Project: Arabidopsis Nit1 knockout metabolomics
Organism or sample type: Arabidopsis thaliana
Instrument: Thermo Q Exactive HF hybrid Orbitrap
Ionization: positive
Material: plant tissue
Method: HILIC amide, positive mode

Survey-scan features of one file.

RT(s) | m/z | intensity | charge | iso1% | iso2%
360 | 207.0506 | 3.4e6 | - | - | -
360 | 483.1220 | 3.0e6 | 1 | 18 | -
360 | 449.0687 | 2.7e6 | 1 | 20 | 10
360 | 351.1015 | 1.9e6 | 1 | 15 | -
360 | 189.0482 | 1.5e6 | - | - | -
360 | 174.0374 | 1.1e6 | - | - | -
360 | 92.2759 | 7.4e5 | - | - | -
360 | 162.0373 | 7.3e5 | - | - | -
360 | 190.0562 | 6.3e5 | - | - | -
360 | 480.1593 | 5.9e5 | - | - | -
360 | 304.0425 | 5.8e5 | - | - | -
360 | 336.0905 | 5.6e5 | - | - | -
360 | 173.0296 | 5.4e5 | - | - | -
360 | 156.0684 | 5.1e5 | - | - | -
361 | 498.1699 | 1.9e6 | 1 | 34 | -
361 | 485.1659 | 1.6e6 | - | - | -
361 | 214.0850 | 1.1e6 | - | - | -
361 | 350.0940 | 9.3e5 | - | - | -
361 | 388.1811 | 7.7e5 | - | - | -
361 | 90.0915 | 1.3e6 | - | - | -
361 | 77.0389 | 5.8e5 | - | - | -
361 | 155.0605 | 5.6e5 | - | - | -
362 | 214.0993 | 4.9e5 | - | - | -
362 | 310.0781 | 2.0e6 | 1 | 16 | -
362 | 148.0250 | 1.4e6 | - | - | -
362 | 321.1447 | 9.6e5 | 1 | 19 | -
363 | 442.2553 | 1.6e6 | 1 | 19 | -
363 | 353.1170 | 7.7e5 | 1 | 27 | -
363 | 279.1343 | 4.2e6 | 1 | 13 | -
363 | 146.0635 | 3.0e6 | - | - | -
363 | 148.0606 | 2.3e6 | - | - | -
363 | 141.0869 | 2.1e6 | 1 | 5 | -
363 | 407.0679 | 1.9e6 | 1 | 25 | -
363 | 391.0939 | 1.1e6 | 1 | 34 | -
363 | 139.0838 | 1.0e6 | - | - | -
363 | 92.0370 | 8.9e5 | - | - | -
363 | 595.1663 | 5.6e5 | 1 | 35 | -
363 | 97.0841 | 5.6e5 | - | - | -
364 | 703.1491 | 4.6e6 | 1 | 33 | 8
364 | 237.1124 | 4.5e6 | 1 | 16 | -
